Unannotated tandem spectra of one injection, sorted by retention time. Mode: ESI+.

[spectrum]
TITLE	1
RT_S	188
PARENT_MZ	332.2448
| m/z (Th) | Abund |
| :-: | :-: |
| 122.017 | 0.10 |
| 149.058 | 1.00 |
| 201.130 | 0.10 |
| 261.069 | 0.10 |
| 264.962 | 0.11 |
| 265.101 | 0.11 |
| 270.055 | 0.09 |
| 295.145 | 0.12 |
| 330.114 | 0.57 |
| 332.245 | 0.90 |

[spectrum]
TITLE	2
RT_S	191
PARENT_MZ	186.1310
| m/z (Th) | Abund |
| :-: | :-: |
| 75.021 | 0.11 |
| 127.091 | 0.34 |
| 145.102 | 0.51 |
| 161.102 | 0.09 |
| 163.054 | 0.12 |
| 163.114 | 1.00 |
| 164.109 | 0.09 |
| 181.124 | 0.28 |
| 182.126 | 0.08 |
| 186.131 | 0.16 |

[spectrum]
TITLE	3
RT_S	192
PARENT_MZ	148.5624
| m/z (Th) | Abund |
| :-: | :-: |
| 105.027 | 1.00 |

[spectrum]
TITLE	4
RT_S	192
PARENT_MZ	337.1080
| m/z (Th) | Abund |
| :-: | :-: |
| 75.999 | 0.01 |
| 85.029 | 0.02 |
| 173.132 | 0.01 |
| 206.010 | 0.01 |
| 207.124 | 0.01 |
| 211.143 | 0.01 |
| 277.142 | 0.02 |
| 298.112 | 0.01 |
| 335.150 | 0.01 |
| 337.105 | 1.00 |

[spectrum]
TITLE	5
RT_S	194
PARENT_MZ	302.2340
| m/z (Th) | Abund |
| :-: | :-: |
| 77.018 | 0.06 |
| 85.025 | 0.24 |
| 114.075 | 0.06 |
| 144.097 | 0.08 |
| 218.086 | 0.08 |
| 230.065 | 0.05 |
| 243.154 | 0.10 |
| 283.276 | 0.07 |
| 285.145 | 0.05 |
| 302.235 | 1.00 |

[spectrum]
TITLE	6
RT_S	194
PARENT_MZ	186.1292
| m/z (Th) | Abund |
| :-: | :-: |
| 127.094 | 0.23 |
| 143.935 | 0.09 |
| 145.099 | 0.36 |
| 161.972 | 0.09 |
| 163.112 | 1.00 |
| 163.933 | 0.09 |
| 164.115 | 0.11 |
| 181.070 | 0.09 |
| 181.123 | 0.28 |
| 186.132 | 0.26 |

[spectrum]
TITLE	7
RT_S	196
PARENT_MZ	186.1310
| m/z (Th) | Abund |
| :-: | :-: |
| 75.019 | 0.06 |
| 93.033 | 0.05 |
| 127.092 | 0.30 |
| 128.951 | 0.05 |
| 145.102 | 0.33 |
| 163.113 | 1.00 |
| 164.112 | 0.11 |
| 165.104 | 0.06 |
| 181.125 | 0.41 |
| 186.128 | 0.12 |

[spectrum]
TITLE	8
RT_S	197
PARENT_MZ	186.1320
| m/z (Th) | Abund |
| :-: | :-: |
| 83.082 | 0.05 |
| 127.091 | 0.21 |
| 145.100 | 0.11 |
| 155.066 | 0.05 |
| 163.114 | 1.00 |
| 164.110 | 0.07 |
| 165.051 | 0.06 |
| 181.123 | 0.33 |
| 182.129 | 0.10 |
| 186.130 | 0.16 |

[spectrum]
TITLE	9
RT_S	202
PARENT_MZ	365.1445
| m/z (Th) | Abund |
| :-: | :-: |
| 96.031 | 0.62 |
| 198.164 | 0.72 |
| 205.030 | 0.87 |
| 239.032 | 0.95 |
| 239.062 | 0.62 |
| 259.034 | 0.62 |
| 295.089 | 0.90 |
| 300.199 | 1.00 |
| 317.151 | 0.62 |
| 341.237 | 0.64 |

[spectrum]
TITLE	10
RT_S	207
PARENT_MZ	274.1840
| m/z (Th) | Abund |
| :-: | :-: |
| 95.082 | 0.22 |
| 137.130 | 0.99 |
| 138.133 | 0.17 |
| 161.130 | 0.65 |
| 173.133 | 0.21 |
| 179.142 | 0.74 |
| 197.155 | 0.27 |
| 255.211 | 0.33 |
| 257.159 | 1.00 |
| 274.185 | 0.43 |

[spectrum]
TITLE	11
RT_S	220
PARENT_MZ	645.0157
| m/z (Th) | Abund |
| :-: | :-: |
| 251.126 | 0.26 |
| 293.190 | 0.22 |
| 299.032 | 0.30 |
| 337.107 | 0.51 |
| 458.764 | 0.21 |
| 472.849 | 0.24 |
| 517.858 | 0.21 |
| 528.486 | 0.34 |
| 602.051 | 0.24 |
| 645.017 | 1.00 |

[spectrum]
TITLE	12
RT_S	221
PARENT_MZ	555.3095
| m/z (Th) | Abund |
| :-: | :-: |
| 83.017 | 0.02 |
| 130.054 | 0.03 |
| 130.081 | 0.04 |
| 197.009 | 0.02 |
| 231.164 | 0.04 |
| 285.107 | 0.03 |
| 321.131 | 0.02 |
| 333.205 | 0.03 |
| 509.078 | 0.03 |
| 555.308 | 1.00 |

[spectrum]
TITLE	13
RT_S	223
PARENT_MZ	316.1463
| m/z (Th) | Abund |
| :-: | :-: |
| 124.988 | 0.09 |
| 149.059 | 1.00 |
| 150.061 | 0.09 |
| 193.086 | 0.11 |
| 232.999 | 0.10 |
| 238.879 | 0.08 |
| 266.093 | 0.07 |
| 275.118 | 0.07 |
| 300.073 | 0.08 |
| 304.173 | 0.12 |

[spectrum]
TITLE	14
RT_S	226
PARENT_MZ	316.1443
| m/z (Th) | Abund |
| :-: | :-: |
| 105.031 | 0.19 |
| 149.058 | 1.00 |
| 150.062 | 0.07 |
| 155.077 | 0.07 |
| 176.949 | 0.09 |
| 180.102 | 0.19 |
| 182.074 | 0.06 |
| 196.962 | 0.10 |
| 215.003 | 0.07 |
| 298.269 | 0.09 |

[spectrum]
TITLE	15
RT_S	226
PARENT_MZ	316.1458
| m/z (Th) | Abund |
| :-: | :-: |
| 98.985 | 0.06 |
| 105.031 | 0.09 |
| 120.079 | 0.07 |
| 134.952 | 0.06 |
| 136.926 | 0.09 |
| 149.059 | 1.00 |
| 150.056 | 0.08 |
| 212.994 | 0.09 |
| 214.910 | 0.07 |
| 245.093 | 0.08 |

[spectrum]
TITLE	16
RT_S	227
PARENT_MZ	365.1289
| m/z (Th) | Abund |
| :-: | :-: |
| 143.017 | 0.58 |
| 199.106 | 0.44 |
| 263.848 | 0.61 |
| 274.905 | 1.00 |
| 286.924 | 0.81 |
| 313.866 | 0.78 |
| 318.936 | 0.97 |
| 330.026 | 1.00 |
| 349.216 | 0.83 |
| 363.117 | 0.61 |

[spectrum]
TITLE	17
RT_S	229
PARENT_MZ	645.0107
| m/z (Th) | Abund |
| :-: | :-: |
| 245.047 | 0.26 |
| 344.032 | 0.25 |
| 396.998 | 0.41 |
| 415.393 | 0.30 |
| 529.053 | 0.26 |
| 531.904 | 0.43 |
| 596.002 | 0.28 |
| 603.054 | 0.29 |
| 610.007 | 0.27 |
| 645.016 | 1.00 |

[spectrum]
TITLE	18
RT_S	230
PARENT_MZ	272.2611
| m/z (Th) | Abund |
| :-: | :-: |
| 99.076 | 0.14 |
| 192.009 | 0.22 |
| 204.935 | 0.17 |
| 248.894 | 0.20 |
| 249.027 | 0.20 |
| 254.249 | 0.87 |
| 255.223 | 0.26 |
| 255.253 | 0.14 |
| 256.269 | 0.26 |
| 272.263 | 1.00 |

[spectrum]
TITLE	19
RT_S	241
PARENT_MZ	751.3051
| m/z (Th) | Abund |
| :-: | :-: |
| 437.193 | 1.00 |
| 438.184 | 0.12 |
| 441.157 | 0.07 |
| 541.092 | 0.09 |
| 557.090 | 0.14 |
| 612.734 | 0.08 |
| 618.807 | 0.09 |
| 693.940 | 0.08 |
| 695.506 | 0.07 |
| 707.077 | 0.09 |

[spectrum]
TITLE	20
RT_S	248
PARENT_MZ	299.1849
| m/z (Th) | Abund |
| :-: | :-: |
| 95.079 | 0.09 |
| 128.140 | 0.06 |
| 216.021 | 0.12 |
| 220.183 | 0.08 |
| 234.146 | 0.11 |
| 239.167 | 0.07 |
| 244.883 | 0.10 |
| 257.170 | 0.05 |
| 280.905 | 0.13 |
| 299.181 | 1.00 |

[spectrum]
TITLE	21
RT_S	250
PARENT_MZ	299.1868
| m/z (Th) | Abund |
| :-: | :-: |
| 139.006 | 0.08 |
| 179.193 | 0.09 |
| 214.910 | 0.05 |
| 252.904 | 0.07 |
| 255.152 | 0.08 |
| 297.249 | 0.06 |
| 299.184 | 1.00 |

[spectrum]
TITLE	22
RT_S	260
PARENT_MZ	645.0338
| m/z (Th) | Abund |
| :-: | :-: |
| 323.005 | 0.81 |
| 376.986 | 1.00 |
| 504.931 | 0.58 |
| 515.976 | 0.72 |
| 551.357 | 0.69 |
| 560.941 | 0.75 |
| 577.059 | 0.78 |
| 622.026 | 0.75 |
| 624.150 | 0.64 |
| 624.611 | 0.64 |

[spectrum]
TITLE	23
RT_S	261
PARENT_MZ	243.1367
| m/z (Th) | Abund |
| :-: | :-: |
| 161.095 | 0.07 |
| 190.174 | 0.05 |
| 198.003 | 0.04 |
| 200.967 | 0.08 |
| 202.971 | 0.07 |
| 220.744 | 0.05 |
| 223.205 | 0.11 |
| 243.137 | 1.00 |

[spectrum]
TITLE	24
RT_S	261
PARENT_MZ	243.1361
| m/z (Th) | Abund |
| :-: | :-: |
| 184.884 | 0.05 |
| 221.022 | 0.04 |
| 225.217 | 0.06 |
| 231.272 | 0.08 |
| 243.135 | 1.00 |

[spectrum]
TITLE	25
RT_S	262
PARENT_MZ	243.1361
| m/z (Th) | Abund |
| :-: | :-: |
| 180.083 | 0.11 |
| 185.986 | 0.06 |
| 206.194 | 0.07 |
| 243.135 | 1.00 |

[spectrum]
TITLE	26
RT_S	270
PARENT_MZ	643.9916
| m/z (Th) | Abund |
| :-: | :-: |
| 331.955 | 0.58 |
| 399.185 | 0.42 |
| 403.080 | 0.75 |
| 506.926 | 0.54 |
| 507.813 | 0.44 |
| 562.983 | 0.48 |
| 590.041 | 0.71 |
| 602.021 | 1.00 |
| 607.301 | 0.52 |
| 640.996 | 0.67 |

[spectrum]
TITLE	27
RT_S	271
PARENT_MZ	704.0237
| m/z (Th) | Abund |
| :-: | :-: |
| 284.107 | 0.08 |
| 358.083 | 0.08 |
| 482.472 | 0.10 |
| 495.214 | 0.08 |
| 546.763 | 0.08 |
| 623.993 | 0.08 |
| 639.078 | 0.07 |
| 644.011 | 1.00 |
| 644.995 | 0.13 |
| 668.089 | 0.08 |

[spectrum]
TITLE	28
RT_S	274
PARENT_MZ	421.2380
| m/z (Th) | Abund |
| :-: | :-: |
| 111.111 | 0.05 |
| 146.982 | 0.14 |
| 172.991 | 0.06 |
| 203.045 | 0.11 |
| 251.087 | 0.05 |
| 321.144 | 0.23 |
| 322.143 | 0.09 |
| 403.252 | 0.05 |
| 418.811 | 0.07 |
| 421.234 | 1.00 |

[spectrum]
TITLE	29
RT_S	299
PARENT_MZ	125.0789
| m/z (Th) | Abund |
| :-: | :-: |
| 115.960 | 0.31 |
| 125.080 | 1.00 |

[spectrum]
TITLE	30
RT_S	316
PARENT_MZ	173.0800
| m/z (Th) | Abund |
| :-: | :-: |
| 125.957 | 0.08 |
| 149.940 | 0.12 |
| 173.078 | 1.00 |

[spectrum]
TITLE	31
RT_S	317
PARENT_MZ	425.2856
| m/z (Th) | Abund |
| :-: | :-: |
| 98.967 | 0.09 |
| 163.109 | 0.07 |
| 193.094 | 0.11 |
| 272.939 | 0.10 |
| 287.813 | 0.05 |
| 306.173 | 0.07 |
| 352.858 | 0.08 |
| 365.214 | 0.06 |
| 382.931 | 0.07 |
| 425.288 | 1.00 |

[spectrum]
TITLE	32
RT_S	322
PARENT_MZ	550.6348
| m/z (Th) | Abund |
| :-: | :-: |
| 107.046 | 0.05 |
| 126.092 | 0.07 |
| 213.008 | 0.06 |
| 266.828 | 0.07 |
| 313.108 | 0.05 |
| 343.306 | 0.08 |
| 431.256 | 0.06 |
| 481.017 | 0.08 |
| 507.013 | 0.07 |
| 550.628 | 1.00 |

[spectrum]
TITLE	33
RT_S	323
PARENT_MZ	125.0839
| m/z (Th) | Abund |
| :-: | :-: |
| 83.053 | 0.16 |
| 115.960 | 0.16 |
| 116.972 | 0.23 |
| 125.081 | 1.00 |

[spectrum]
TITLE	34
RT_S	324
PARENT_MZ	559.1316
| m/z (Th) | Abund |
| :-: | :-: |
| 223.069 | 0.04 |
| 224.068 | 0.02 |
| 227.042 | 0.02 |
| 299.077 | 0.03 |
| 356.078 | 0.02 |
| 357.072 | 0.13 |
| 372.101 | 0.04 |
| 373.106 | 0.05 |
| 374.095 | 0.03 |
| 559.131 | 1.00 |

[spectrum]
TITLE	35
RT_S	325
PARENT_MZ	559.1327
| m/z (Th) | Abund |
| :-: | :-: |
| 223.066 | 0.04 |
| 301.065 | 0.03 |
| 355.076 | 0.03 |
| 356.070 | 0.03 |
| 357.062 | 0.04 |
| 358.080 | 0.04 |
| 372.106 | 0.03 |
| 373.100 | 0.09 |
| 374.101 | 0.04 |
| 559.132 | 1.00 |

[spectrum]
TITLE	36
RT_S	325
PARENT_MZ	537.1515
| m/z (Th) | Abund |
| :-: | :-: |
| 223.064 | 0.28 |
| 227.039 | 0.11 |
| 298.076 | 0.14 |
| 299.049 | 0.13 |
| 355.073 | 1.00 |
| 356.069 | 0.43 |
| 357.072 | 0.30 |
| 371.099 | 0.80 |
| 372.086 | 0.14 |
| 373.102 | 0.20 |

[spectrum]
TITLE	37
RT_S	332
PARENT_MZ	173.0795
| m/z (Th) | Abund |
| :-: | :-: |
| 133.931 | 1.00 |
| 151.939 | 0.57 |
| 155.968 | 0.96 |

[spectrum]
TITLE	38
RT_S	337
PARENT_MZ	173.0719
| m/z (Th) | Abund |
| :-: | :-: |
| 133.924 | 1.00 |
| 150.012 | 0.48 |
| 154.930 | 0.35 |

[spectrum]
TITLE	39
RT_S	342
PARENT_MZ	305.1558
| m/z (Th) | Abund |
| :-: | :-: |
| 184.882 | 0.10 |
| 213.054 | 0.07 |
| 242.871 | 0.06 |
| 270.916 | 0.10 |
| 272.065 | 0.06 |
| 280.903 | 0.12 |
| 284.890 | 0.06 |
| 300.911 | 0.09 |
| 303.143 | 0.09 |
| 305.159 | 1.00 |

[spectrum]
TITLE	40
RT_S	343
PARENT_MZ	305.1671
| m/z (Th) | Abund |
| :-: | :-: |
| 108.071 | 0.73 |
| 160.114 | 0.56 |
| 231.863 | 0.49 |
| 238.989 | 0.47 |
| 264.879 | 0.78 |
| 270.910 | 0.49 |
| 281.910 | 0.62 |
| 282.908 | 1.00 |
| 283.900 | 0.64 |

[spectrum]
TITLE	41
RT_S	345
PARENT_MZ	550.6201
| m/z (Th) | Abund |
| :-: | :-: |
| 151.110 | 0.67 |
| 179.112 | 1.00 |
| 187.023 | 0.72 |
| 208.076 | 0.67 |
| 231.076 | 0.83 |
| 368.059 | 0.67 |
| 442.653 | 0.75 |
| 457.723 | 0.72 |
| 475.983 | 0.75 |
| 488.006 | 0.86 |

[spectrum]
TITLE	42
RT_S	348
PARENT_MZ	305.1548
| m/z (Th) | Abund |
| :-: | :-: |
| 80.944 | 0.09 |
| 138.905 | 0.08 |
| 167.989 | 0.07 |
| 204.884 | 0.06 |
| 232.897 | 0.07 |
| 252.912 | 0.06 |
| 254.900 | 0.07 |
| 262.896 | 0.13 |
| 280.904 | 0.08 |
| 305.157 | 1.00 |

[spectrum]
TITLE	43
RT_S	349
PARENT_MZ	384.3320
| m/z (Th) | Abund |
| :-: | :-: |
| 170.147 | 0.08 |
| 177.095 | 0.06 |
| 240.229 | 0.06 |
| 267.263 | 0.06 |
| 321.170 | 0.07 |
| 321.329 | 0.10 |
| 338.343 | 0.10 |
| 379.982 | 0.05 |
| 382.351 | 0.07 |
| 384.328 | 1.00 |

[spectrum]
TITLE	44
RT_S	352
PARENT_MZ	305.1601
| m/z (Th) | Abund |
| :-: | :-: |
| 149.085 | 0.07 |
| 201.886 | 0.05 |
| 218.899 | 0.04 |
| 234.892 | 0.13 |
| 237.888 | 0.04 |
| 265.890 | 0.05 |
| 276.029 | 0.05 |
| 303.125 | 0.05 |
| 303.149 | 0.08 |
| 305.157 | 1.00 |

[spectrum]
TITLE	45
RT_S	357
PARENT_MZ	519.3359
| m/z (Th) | Abund |
| :-: | :-: |
| 213.108 | 0.09 |
| 235.052 | 0.13 |
| 291.118 | 0.11 |
| 347.176 | 0.66 |
| 348.184 | 0.14 |
| 403.240 | 0.70 |
| 404.251 | 0.26 |
| 459.308 | 1.00 |
| 460.300 | 0.44 |
| 481.282 | 0.21 |

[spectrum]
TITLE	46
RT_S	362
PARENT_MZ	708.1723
| m/z (Th) | Abund |
| :-: | :-: |
| 297.087 | 0.05 |
| 356.079 | 0.08 |
| 357.074 | 0.07 |
| 358.079 | 0.05 |
| 365.130 | 0.05 |
| 371.091 | 0.06 |
| 374.100 | 0.18 |
| 431.093 | 0.05 |
| 448.126 | 0.09 |
| 708.171 | 1.00 |

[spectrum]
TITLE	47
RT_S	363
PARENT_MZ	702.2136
| m/z (Th) | Abund |
| :-: | :-: |
| 223.064 | 0.50 |
| 297.079 | 0.24 |
| 299.066 | 0.22 |
| 355.069 | 0.62 |
| 356.071 | 0.28 |
| 371.102 | 1.00 |
| 372.104 | 0.34 |
| 429.090 | 0.34 |
| 430.095 | 0.23 |
| 445.121 | 0.56 |

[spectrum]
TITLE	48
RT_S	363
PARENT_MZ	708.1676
| m/z (Th) | Abund |
| :-: | :-: |
| 223.058 | 0.08 |
| 225.060 | 0.06 |
| 357.071 | 0.10 |
| 358.095 | 0.06 |
| 373.094 | 0.09 |
| 374.099 | 0.06 |
| 431.096 | 0.05 |
| 446.129 | 0.06 |
| 448.118 | 0.06 |
| 708.170 | 1.00 |

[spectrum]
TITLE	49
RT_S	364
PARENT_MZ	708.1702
| m/z (Th) | Abund |
| :-: | :-: |
| 224.063 | 0.09 |
| 281.060 | 0.08 |
| 293.138 | 0.08 |
| 357.071 | 0.14 |
| 373.098 | 0.18 |
| 384.166 | 0.10 |
| 490.970 | 0.11 |
| 647.410 | 0.08 |
| 704.542 | 0.09 |
| 708.167 | 1.00 |

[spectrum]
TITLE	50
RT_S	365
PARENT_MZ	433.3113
| m/z (Th) | Abund |
| :-: | :-: |
| 82.061 | 0.41 |
| 127.157 | 0.53 |
| 178.998 | 1.00 |
| 195.992 | 0.56 |
| 198.038 | 0.41 |
| 228.998 | 0.40 |
| 281.102 | 0.53 |
| 282.112 | 0.40 |
| 351.178 | 0.84 |
| 431.299 | 0.56 |

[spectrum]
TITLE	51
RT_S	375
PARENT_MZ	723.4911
| m/z (Th) | Abund |
| :-: | :-: |
| 249.143 | 0.10 |
| 439.208 | 0.16 |
| 495.267 | 0.13 |
| 496.274 | 0.13 |
| 551.334 | 0.22 |
| 552.326 | 0.11 |
| 607.389 | 0.33 |
| 663.450 | 1.00 |
| 664.460 | 0.48 |
| 685.434 | 0.23 |

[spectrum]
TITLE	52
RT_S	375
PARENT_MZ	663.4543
| m/z (Th) | Abund |
| :-: | :-: |
| 439.199 | 0.25 |
| 440.210 | 0.21 |
| 495.271 | 0.97 |
| 496.269 | 0.28 |
| 551.329 | 0.56 |
| 552.331 | 0.22 |
| 607.396 | 0.44 |
| 608.393 | 0.32 |
| 609.391 | 0.18 |
| 663.463 | 1.00 |

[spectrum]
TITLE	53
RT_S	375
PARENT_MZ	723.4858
| m/z (Th) | Abund |
| :-: | :-: |
| 439.200 | 0.14 |
| 495.266 | 0.40 |
| 551.327 | 0.34 |
| 552.334 | 0.18 |
| 607.384 | 0.29 |
| 608.393 | 0.22 |
| 663.453 | 1.00 |
| 664.457 | 0.43 |
| 665.460 | 0.14 |
| 685.439 | 0.39 |

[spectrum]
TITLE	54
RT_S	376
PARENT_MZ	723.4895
| m/z (Th) | Abund |
| :-: | :-: |
| 495.268 | 0.25 |
| 496.270 | 0.10 |
| 551.329 | 0.33 |
| 552.333 | 0.11 |
| 607.392 | 0.44 |
| 608.399 | 0.15 |
| 663.456 | 1.00 |
| 664.450 | 0.33 |
| 665.468 | 0.12 |
| 685.433 | 0.37 |

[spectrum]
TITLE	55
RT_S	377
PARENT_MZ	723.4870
| m/z (Th) | Abund |
| :-: | :-: |
| 439.203 | 0.12 |
| 495.267 | 0.15 |
| 551.326 | 0.25 |
| 552.332 | 0.12 |
| 607.392 | 0.39 |
| 608.392 | 0.17 |
| 663.451 | 1.00 |
| 664.455 | 0.46 |
| 665.457 | 0.12 |
| 685.430 | 0.31 |

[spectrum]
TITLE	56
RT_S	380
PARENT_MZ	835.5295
| m/z (Th) | Abund |
| :-: | :-: |
| 118.957 | 0.07 |
| 129.059 | 0.07 |
| 173.078 | 1.00 |
| 215.143 | 0.12 |
| 315.211 | 0.11 |
| 462.494 | 0.09 |
| 664.448 | 0.08 |
| 730.957 | 0.10 |
| 756.034 | 0.07 |
| 833.274 | 0.08 |

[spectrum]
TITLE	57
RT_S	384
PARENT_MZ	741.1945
| m/z (Th) | Abund |
| :-: | :-: |
| 149.044 | 0.24 |
| 239.092 | 0.24 |
| 281.050 | 0.25 |
| 299.062 | 1.00 |
| 300.065 | 0.30 |
| 355.072 | 0.25 |
| 359.032 | 0.31 |
| 415.041 | 0.26 |
| 429.089 | 0.39 |
| 503.107 | 0.50 |

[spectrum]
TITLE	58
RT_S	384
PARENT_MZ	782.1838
| m/z (Th) | Abund |
| :-: | :-: |
| 224.067 | 0.23 |
| 225.060 | 0.21 |
| 355.070 | 0.26 |
| 356.069 | 0.42 |
| 357.068 | 0.39 |
| 371.105 | 0.41 |
| 372.103 | 0.22 |
| 373.101 | 0.48 |
| 447.114 | 0.20 |
| 782.183 | 1.00 |

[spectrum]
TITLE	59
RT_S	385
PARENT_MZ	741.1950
| m/z (Th) | Abund |
| :-: | :-: |
| 225.044 | 0.20 |
| 239.096 | 0.21 |
| 281.050 | 0.21 |
| 299.062 | 1.00 |
| 300.062 | 0.30 |
| 355.073 | 0.33 |
| 359.031 | 0.48 |
| 429.094 | 0.34 |
| 503.109 | 0.69 |
| 504.107 | 0.40 |

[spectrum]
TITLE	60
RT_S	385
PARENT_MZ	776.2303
| m/z (Th) | Abund |
| :-: | :-: |
| 223.064 | 0.34 |
| 281.050 | 0.16 |
| 297.084 | 0.17 |
| 299.065 | 0.22 |
| 355.071 | 0.58 |
| 356.075 | 0.28 |
| 371.102 | 1.00 |
| 372.102 | 0.25 |
| 429.088 | 0.24 |
| 445.118 | 0.41 |

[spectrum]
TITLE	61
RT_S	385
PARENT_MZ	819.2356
| m/z (Th) | Abund |
| :-: | :-: |
| 223.065 | 0.41 |
| 299.064 | 0.46 |
| 355.072 | 0.74 |
| 359.032 | 0.37 |
| 371.097 | 1.00 |
| 373.103 | 0.30 |
| 429.091 | 0.81 |
| 430.091 | 0.24 |
| 446.132 | 0.31 |
| 503.103 | 0.29 |

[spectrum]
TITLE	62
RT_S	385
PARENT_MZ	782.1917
| m/z (Th) | Abund |
| :-: | :-: |
| 225.040 | 0.16 |
| 299.050 | 0.21 |
| 355.072 | 0.20 |
| 357.068 | 0.37 |
| 371.102 | 0.50 |
| 373.096 | 0.24 |
| 431.085 | 0.15 |
| 446.120 | 0.15 |
| 447.119 | 0.17 |
| 782.187 | 1.00 |

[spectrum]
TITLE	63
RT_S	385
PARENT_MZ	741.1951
| m/z (Th) | Abund |
| :-: | :-: |
| 239.097 | 0.34 |
| 281.053 | 0.34 |
| 299.063 | 1.00 |
| 300.060 | 0.26 |
| 355.070 | 0.35 |
| 359.029 | 0.35 |
| 415.039 | 0.45 |
| 429.093 | 0.37 |
| 503.105 | 0.47 |
| 504.108 | 0.29 |

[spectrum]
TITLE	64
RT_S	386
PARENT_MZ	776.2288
| m/z (Th) | Abund |
| :-: | :-: |
| 223.061 | 0.32 |
| 299.066 | 0.31 |
| 355.067 | 0.81 |
| 356.072 | 0.30 |
| 361.030 | 0.18 |
| 371.102 | 1.00 |
| 372.105 | 0.36 |
| 429.101 | 0.22 |
| 445.119 | 0.51 |
| 446.127 | 0.19 |

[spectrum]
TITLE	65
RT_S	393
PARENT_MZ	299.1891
| m/z (Th) | Abund |
| :-: | :-: |
| 85.054 | 0.52 |
| 95.057 | 0.43 |
| 115.956 | 0.48 |
| 216.108 | 0.52 |
| 241.114 | 0.54 |
| 253.171 | 1.00 |
| 254.251 | 0.48 |
| 271.129 | 0.57 |
| 276.069 | 0.43 |
| 283.174 | 0.43 |

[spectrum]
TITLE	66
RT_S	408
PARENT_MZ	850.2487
| m/z (Th) | Abund |
| :-: | :-: |
| 223.065 | 0.21 |
| 297.085 | 0.18 |
| 299.064 | 0.37 |
| 355.071 | 0.62 |
| 356.071 | 0.22 |
| 371.103 | 1.00 |
| 372.104 | 0.34 |
| 429.086 | 0.34 |
| 445.123 | 0.30 |
| 446.127 | 0.27 |

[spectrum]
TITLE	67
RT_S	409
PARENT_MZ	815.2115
| m/z (Th) | Abund |
| :-: | :-: |
| 225.042 | 0.11 |
| 239.098 | 0.18 |
| 281.048 | 0.10 |
| 285.009 | 0.12 |
| 299.065 | 0.23 |
| 355.072 | 1.00 |
| 356.072 | 0.38 |
| 357.070 | 0.16 |
| 359.025 | 0.12 |
| 415.043 | 0.12 |

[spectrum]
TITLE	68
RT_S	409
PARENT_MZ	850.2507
| m/z (Th) | Abund |
| :-: | :-: |
| 297.087 | 0.33 |
| 355.072 | 1.00 |
| 356.073 | 0.30 |
| 357.073 | 0.30 |
| 359.033 | 0.22 |
| 371.102 | 0.76 |
| 372.104 | 0.53 |
| 373.102 | 0.29 |
| 445.124 | 0.62 |
| 850.250 | 0.25 |

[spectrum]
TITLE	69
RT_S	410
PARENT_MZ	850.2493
| m/z (Th) | Abund |
| :-: | :-: |
| 285.005 | 0.23 |
| 299.065 | 0.41 |
| 355.074 | 1.00 |
| 356.075 | 0.28 |
| 359.036 | 0.24 |
| 371.105 | 0.87 |
| 372.106 | 0.56 |
| 445.120 | 0.58 |
| 447.118 | 0.17 |
| 503.111 | 0.22 |

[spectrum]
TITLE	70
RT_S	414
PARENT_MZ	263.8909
| m/z (Th) | Abund |
| :-: | :-: |
| 92.971 | 0.09 |
| 228.998 | 0.10 |
| 233.009 | 0.09 |
| 234.895 | 0.10 |
| 244.889 | 0.16 |
| 254.904 | 0.10 |
| 259.893 | 0.11 |
| 261.895 | 0.12 |
| 262.134 | 1.00 |
| 263.887 | 0.11 |

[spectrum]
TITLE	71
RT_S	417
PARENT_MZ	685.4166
| m/z (Th) | Abund |
| :-: | :-: |
| 457.190 | 0.17 |
| 486.255 | 0.11 |
| 513.261 | 0.43 |
| 514.275 | 0.13 |
| 569.320 | 0.41 |
| 570.325 | 0.19 |
| 625.380 | 1.00 |
| 626.389 | 0.30 |
| 627.390 | 0.14 |
| 665.445 | 0.11 |

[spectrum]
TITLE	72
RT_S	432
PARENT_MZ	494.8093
| m/z (Th) | Abund |
| :-: | :-: |
| 336.805 | 0.24 |
| 379.806 | 0.18 |
| 381.811 | 0.40 |
| 415.804 | 0.32 |
| 426.803 | 0.43 |
| 436.347 | 0.14 |
| 444.812 | 0.23 |
| 471.807 | 0.15 |
| 487.814 | 0.25 |
| 489.801 | 1.00 |

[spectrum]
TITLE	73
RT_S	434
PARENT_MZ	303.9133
| m/z (Th) | Abund |
| :-: | :-: |
| 232.878 | 0.25 |
| 234.883 | 0.27 |
| 236.912 | 0.25 |
| 244.895 | 0.23 |
| 250.897 | 0.19 |
| 252.909 | 0.58 |
| 262.896 | 0.39 |
| 278.905 | 0.21 |
| 280.900 | 1.00 |
| 300.907 | 0.22 |

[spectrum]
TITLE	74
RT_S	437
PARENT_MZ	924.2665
| m/z (Th) | Abund |
| :-: | :-: |
| 223.058 | 0.23 |
| 267.004 | 0.18 |
| 299.061 | 0.26 |
| 355.071 | 1.00 |
| 357.075 | 0.29 |
| 359.023 | 0.33 |
| 371.104 | 0.85 |
| 429.087 | 0.54 |
| 445.122 | 0.61 |
| 924.277 | 0.28 |

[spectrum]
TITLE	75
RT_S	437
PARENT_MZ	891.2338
| m/z (Th) | Abund |
| :-: | :-: |
| 239.092 | 0.51 |
| 240.106 | 0.15 |
| 299.068 | 0.28 |
| 299.097 | 0.20 |
| 355.071 | 1.00 |
| 356.070 | 0.43 |
| 357.071 | 0.33 |
| 359.027 | 0.22 |
| 429.092 | 0.42 |
| 430.093 | 0.20 |

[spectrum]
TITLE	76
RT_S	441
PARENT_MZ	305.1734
| m/z (Th) | Abund |
| :-: | :-: |
| 74.958 | 0.47 |
| 193.884 | 0.47 |
| 234.893 | 0.46 |
| 236.889 | 0.24 |
| 244.886 | 0.20 |
| 252.901 | 0.61 |
| 280.901 | 1.00 |
| 298.911 | 0.72 |
| 300.914 | 0.28 |
| 303.138 | 0.28 |

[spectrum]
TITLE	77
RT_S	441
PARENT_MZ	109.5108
| m/z (Th) | Abund |
| :-: | :-: |
| 87.999 | 0.48 |
| 97.006 | 1.00 |
| 106.009 | 0.43 |

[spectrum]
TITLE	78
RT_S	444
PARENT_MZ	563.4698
| m/z (Th) | Abund |
| :-: | :-: |
| 209.116 | 0.34 |
| 237.114 | 0.42 |
| 281.294 | 0.25 |
| 282.279 | 0.86 |
| 283.283 | 0.19 |
| 293.175 | 0.37 |
| 309.335 | 0.19 |
| 310.311 | 1.00 |
| 311.315 | 0.21 |
| 563.470 | 0.34 |

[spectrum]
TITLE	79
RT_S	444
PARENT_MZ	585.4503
| m/z (Th) | Abund |
| :-: | :-: |
| 209.010 | 0.09 |
| 237.901 | 0.09 |
| 241.014 | 0.10 |
| 244.141 | 0.11 |
| 267.943 | 0.08 |
| 323.088 | 0.11 |
| 393.806 | 0.09 |
| 558.013 | 0.39 |
| 559.025 | 0.10 |
| 585.452 | 1.00 |

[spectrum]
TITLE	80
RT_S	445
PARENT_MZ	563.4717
| m/z (Th) | Abund |
| :-: | :-: |
| 209.118 | 0.25 |
| 237.112 | 0.30 |
| 281.297 | 0.15 |
| 282.281 | 0.81 |
| 293.176 | 0.10 |
| 299.308 | 0.13 |
| 309.334 | 0.15 |
| 310.312 | 1.00 |
| 311.316 | 0.14 |
| 563.466 | 0.18 |

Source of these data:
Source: Homo sapiens
Instrument: maXis
Clinical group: healthy
Material: urine
Dataset: DrugMetabolism
